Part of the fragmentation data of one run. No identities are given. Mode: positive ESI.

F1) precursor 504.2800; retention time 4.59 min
dominant (over 30%) | 148.0041
intermediate (5 to 30%) | 86.0967 / 486.2653
minor (up to 5%) | 185.1290

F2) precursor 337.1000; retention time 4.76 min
dominant (over 30%) | 337.1050
intermediate (5 to 30%) | 159.1170 / 319.2444
minor (up to 5%) | 81.0701 / 95.0861 / 119.0858 / 123.0814 / 135.1169 / 199.1481 / 211.1483 / 223.1490

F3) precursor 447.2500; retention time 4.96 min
dominant (over 30%) | 411.2224 / 447.2439
intermediate (5 to 30%) | 393.2079 / 410.1873 / 429.2343
minor (up to 5%) | 88.0393 / 174.9894 / 176.9851 / 205.0166 / 391.1583 / 408.1719 / 412.2236 / 428.1963 / 430.2350

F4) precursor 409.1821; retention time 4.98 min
dominant (over 30%) | 407.1672 / 409.1816
intermediate (5 to 30%) | 70.0653 / 77.0397 / 147.1182 / 176.9886 / 214.9030 / 272.0195 / 290.8228 / 389.1588 / 401.0922

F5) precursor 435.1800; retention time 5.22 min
dominant (over 30%) | 62.9823 / 125.9362 / 435.1795
intermediate (5 to 30%) | 126.9439 / 175.0711 / 261.1078
minor (up to 5%) | 50.0705 / 109.9761 / 159.0766 / 199.1418 / 294.2484

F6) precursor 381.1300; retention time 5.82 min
dominant (over 30%) | 381.1316
minor (up to 5%) | 67.0346 / 97.9242 / 104.1076 / 243.9929 / 322.8943

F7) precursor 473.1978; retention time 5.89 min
dominant (over 30%) | 172.9527 / 228.9789 / 319.1947 / 337.2054 / 455.1877 / 473.1987
intermediate (5 to 30%) | 136.9314 / 154.9420 / 190.9632 / 210.9683
minor (up to 5%) | 246.9898 / 320.2002 / 338.2102 / 399.1617

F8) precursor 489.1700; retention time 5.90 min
dominant (over 30%) | 226.9413 / 335.1680 / 471.1604
intermediate (5 to 30%) | 188.9254 / 220.0357 / 333.1521 / 334.1684 / 336.1702 / 353.1774 / 415.1357 / 472.1672
minor (up to 5%) | 66.9343 / 102.1264

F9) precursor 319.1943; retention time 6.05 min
dominant (over 30%) | 319.1942
intermediate (5 to 30%) | 86.0969 / 188.9285
minor (up to 5%) | 56.9653 / 76.0039 / 95.0857 / 168.1381

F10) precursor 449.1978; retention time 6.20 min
dominant (over 30%) | 154.9420 / 172.9526 / 210.9682 / 228.9788 / 449.1983
intermediate (5 to 30%) | 136.9315 / 190.9630 / 246.9897 / 393.1730 / 431.1873
minor (up to 5%) | 192.9572 / 212.9836 / 313.2061 / 375.1600

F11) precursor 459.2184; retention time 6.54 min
dominant (over 30%) | 154.9420 / 172.9525 / 441.2081 / 459.2164
intermediate (5 to 30%) | 136.9315 / 190.9635 / 192.9586 / 210.9674 / 228.9784
minor (up to 5%) | 95.9025

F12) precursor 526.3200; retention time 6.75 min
dominant (over 30%) | 184.0737
intermediate (5 to 30%) | 86.0966 / 125.0000 / 185.0773 / 186.0782 / 341.3059
minor (up to 5%) | 104.1071

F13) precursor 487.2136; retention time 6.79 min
dominant (over 30%) | 186.9682 / 224.9843 / 242.9951 / 319.1949 / 337.2062 / 473.1992
intermediate (5 to 30%) | 168.9574 / 172.9529 / 204.9790 / 228.9786 / 320.1970 / 413.1765 / 455.1876 / 487.2132

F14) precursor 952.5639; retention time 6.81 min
dominant (over 30%) | 443.2531 / 461.2648 / 504.3061
intermediate (5 to 30%) | 120.9662 / 195.0032 / 341.3065 / 471.2488 / 505.3083
minor (up to 5%) | 145.9978 / 164.0100 / 342.3047 / 381.2979 / 462.2669

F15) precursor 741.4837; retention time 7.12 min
dominant (over 30%) | 293.1784 / 311.1890 / 367.2163
intermediate (5 to 30%) | 312.1921 / 329.2013 / 413.2211 / 534.8680 / 611.7853
minor (up to 5%) | 69.9352 / 70.0654 / 86.0967 / 119.8797

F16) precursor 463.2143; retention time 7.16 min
dominant (over 30%) | 186.9680
intermediate (5 to 30%) | 154.9424 / 168.9581 / 172.9529 / 204.9793 / 224.9839 / 228.9790 / 242.9947 / 449.1979 / 463.2136
minor (up to 5%) | 146.9001 / 148.9497 / 150.9474 / 389.1736

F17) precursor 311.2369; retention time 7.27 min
dominant (over 30%) | 293.2266 / 311.2335
intermediate (5 to 30%) | 67.0547 / 69.0703 / 81.0702 / 83.0858 / 95.0857 / 97.1016 / 109.1015 / 121.1017 / 135.1171 / 185.1326 / 223.1491 / 227.1794

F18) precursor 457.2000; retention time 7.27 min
dominant (over 30%) | 383.1677
intermediate (5 to 30%) | 90.9480 / 126.9839 / 134.9893 / 149.0050 / 164.9996 / 165.9720 / 169.0260 / 192.9955 / 213.0207 / 225.0212 / 227.0528 / 267.0834 / 384.1732

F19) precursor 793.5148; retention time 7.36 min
dominant (over 30%) | 319.1949 / 337.2056 / 393.2321
intermediate (5 to 30%) | 320.1983 / 338.2093 / 439.2371
minor (up to 5%) | 360.2214 / 394.2362

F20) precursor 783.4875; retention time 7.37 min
dominant (over 30%) | 319.1949 / 337.2049 / 393.2314
intermediate (5 to 30%) | 320.1986 / 429.2062
minor (up to 5%) | 184.0742 / 338.2096 / 394.2334

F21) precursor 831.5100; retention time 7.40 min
dominant (over 30%) | 200.9835 / 218.9948 / 238.9995 / 257.0105 / 449.1980 / 477.2300
intermediate (5 to 30%) | 172.9516 / 182.9732 / 184.0736 / 319.1954 / 410.6551 / 452.0053 / 509.9683 / 609.2407

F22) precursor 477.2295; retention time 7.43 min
dominant (over 30%) | 200.9840 / 218.9951
intermediate (5 to 30%) | 136.9307 / 154.9418 / 161.0016 / 172.9523 / 182.9736 / 238.9995 / 257.0111 / 364.3777 / 449.1988 / 477.2311

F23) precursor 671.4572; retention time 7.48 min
dominant (over 30%) | 317.1791
intermediate (5 to 30%) | 318.1832 / 319.1945 / 335.1901 / 337.2053
minor (up to 5%) | 393.2322

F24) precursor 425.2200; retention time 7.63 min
dominant (over 30%) | 186.9476
intermediate (5 to 30%) | 55.9349 / 72.9376 / 90.9480 / 129.9715 / 151.9771 / 168.9808 / 184.9510 / 204.9573 / 329.1774 / 347.1895
minor (up to 5%) | 113.9765 / 133.9663 / 166.9854

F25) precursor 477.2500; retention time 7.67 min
dominant (over 30%) | 164.9848 / 329.1776 / 403.2148
intermediate (5 to 30%) | 137.0002 / 146.9742 / 155.0107 / 200.9848 / 203.0011 / 221.0113 / 309.1524 / 311.1681 / 313.2743 / 347.1883 / 404.2187

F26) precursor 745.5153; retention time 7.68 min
dominant (over 30%) | 313.2053 / 331.2167
intermediate (5 to 30%) | 60.9916 / 101.9268 / 105.9132 / 295.1970 / 296.1542 / 387.2460 / 415.2363 / 548.8135

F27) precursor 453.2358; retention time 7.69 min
dominant (over 30%) | 62.9823 / 124.9379 / 156.9641 / 421.2102 / 453.2365
intermediate (5 to 30%) | 196.9956 / 422.2139
minor (up to 5%) | 60.0253 / 71.0858 / 164.1765 / 237.1618 / 407.4111

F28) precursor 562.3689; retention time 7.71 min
dominant (over 30%) | 308.1437
intermediate (5 to 30%) | 55.9350 / 72.9374 / 90.9477 / 131.9872 / 151.9770 / 183.9825 / 238.0662 / 251.0744 / 252.0807 / 256.0757 / 269.0841 / 270.0915 / 306.1276

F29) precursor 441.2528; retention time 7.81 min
dominant (over 30%) | 321.2105 / 339.2216
intermediate (5 to 30%) | 340.2261 / 395.2464
minor (up to 5%) | 357.2337

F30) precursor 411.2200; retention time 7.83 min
dominant (over 30%) | 335.1673 / 337.1829 / 355.1939
intermediate (5 to 30%) | 113.0001 / 146.9743 / 169.0263 / 237.0582 / 333.1516 / 336.1721 / 338.1857 / 353.1780 / 356.1969 / 411.2207
minor (up to 5%) | 257.0827

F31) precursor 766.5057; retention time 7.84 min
dominant (over 30%) | 336.1750 / 337.1820 / 339.2898 / 355.1949
intermediate (5 to 30%) | 55.9350 / 151.9768 / 238.0660 / 252.0811 / 256.0764 / 334.1594 / 335.1681 / 354.1876 / 410.2130
minor (up to 5%) | 270.0908

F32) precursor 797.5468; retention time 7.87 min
dominant (over 30%) | 321.2104 / 339.2215 / 395.2476
intermediate (5 to 30%) | 441.2536
minor (up to 5%) | 219.9476 / 340.2271 / 551.8375

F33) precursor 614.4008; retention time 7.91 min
dominant (over 30%) | 334.1595
intermediate (5 to 30%) | 55.9349 / 151.9771 / 183.9827 / 275.0736 / 277.0885 / 278.0979 / 295.1011 / 332.1437 / 335.1653
minor (up to 5%) | 129.9713 / 165.9722 / 237.0587 / 238.0665

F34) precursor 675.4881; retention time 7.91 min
dominant (over 30%) | 319.1949 / 321.2105 / 337.2056 / 339.2214
intermediate (5 to 30%) | 320.1988 / 395.2466
minor (up to 5%) | 338.2099 / 340.2246 / 357.2340

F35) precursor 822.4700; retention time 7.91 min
dominant (over 30%) | 88.9977 / 327.2274
intermediate (5 to 30%) | 62.9823 / 430.1782
minor (up to 5%) | 286.9844 / 328.2307 / 822.4688

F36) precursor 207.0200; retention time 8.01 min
dominant (over 30%) | 115.9643 / 133.9749
intermediate (5 to 30%) | 165.9911 / 184.0018
minor (up to 5%) | 116.9720 / 156.9907 / 165.1136

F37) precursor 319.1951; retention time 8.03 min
dominant (over 30%) | 319.1945
intermediate (5 to 30%) | 56.9654
minor (up to 5%) | 53.8915 / 105.0745 / 108.0891 / 117.1469 / 309.7426

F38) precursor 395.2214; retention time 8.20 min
dominant (over 30%) | 116.9719 / 158.9954 / 173.0110 / 174.9903 / 177.0060 / 189.0061 / 313.1671 / 331.1778 / 349.1896
intermediate (5 to 30%) | 116.9847 / 131.0006 / 145.0159 / 187.0266 / 203.0217

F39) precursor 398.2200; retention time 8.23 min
dominant (over 30%) | 118.9674 / 160.9907 / 175.0066 / 176.9857 / 179.0012 / 184.0736 / 191.0013 / 315.1643 / 333.1735 / 334.1764 / 351.1862
intermediate (5 to 30%) | 118.9805 / 147.0113 / 189.0228

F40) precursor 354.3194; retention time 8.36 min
dominant (over 30%) | 79.0214 / 93.0367 / 95.0161 / 117.0732 / 131.0890
intermediate (5 to 30%) | 71.0858 / 75.0260 / 77.0054 / 91.0576 / 106.9634 / 110.1374 / 135.0840 / 308.9011 / 331.3015

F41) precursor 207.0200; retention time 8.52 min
dominant (over 30%) | 115.9643 / 133.9749
intermediate (5 to 30%) | 116.9722 / 165.1142 / 165.9911 / 184.0021
minor (up to 5%) | 156.9912

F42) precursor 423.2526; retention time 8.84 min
dominant (over 30%) | 116.9725 / 173.0108 / 174.9904 / 177.0065 / 189.0061 / 203.0216 / 341.1970 / 359.2097 / 377.2211
intermediate (5 to 30%) | 145.0160 / 158.9959 / 185.0112 / 191.0220 / 199.0266

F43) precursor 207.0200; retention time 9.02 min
dominant (over 30%) | 115.9643 / 133.9749
intermediate (5 to 30%) | 116.9722 / 165.9913 / 184.0018
minor (up to 5%) | 156.9910 / 165.1141

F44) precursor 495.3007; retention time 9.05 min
dominant (over 30%) | 104.1073 / 495.2997
intermediate (5 to 30%) | 73.0453 / 184.0736 / 318.2164 / 422.1274
minor (up to 5%) | 50.9507

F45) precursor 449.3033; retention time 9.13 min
dominant (over 30%) | 98.9844 / 155.0107 / 183.0421

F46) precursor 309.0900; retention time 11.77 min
dominant (over 30%) | 268.0622
intermediate (5 to 30%) | 210.0092 / 227.0359 / 228.0197 / 229.0150 / 309.0889
minor (up to 5%) | 121.9664 / 138.9930 / 186.9931 / 204.0197 / 251.0358 / 269.0656

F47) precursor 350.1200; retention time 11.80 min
dominant (over 30%) | 268.0623 / 309.0885
intermediate (5 to 30%) | 90.9766 / 227.0362 / 228.0200
minor (up to 5%) | 229.0155

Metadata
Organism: Mus musculus
Mass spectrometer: Q Exactive
Preparation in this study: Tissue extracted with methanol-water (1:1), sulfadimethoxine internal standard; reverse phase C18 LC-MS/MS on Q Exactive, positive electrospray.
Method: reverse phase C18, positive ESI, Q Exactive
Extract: methanol-water (1:1)
Material: jejunum
Title: ABX 3D Mouse Plates 1-16
Keywords: 3DMouse
MassIVE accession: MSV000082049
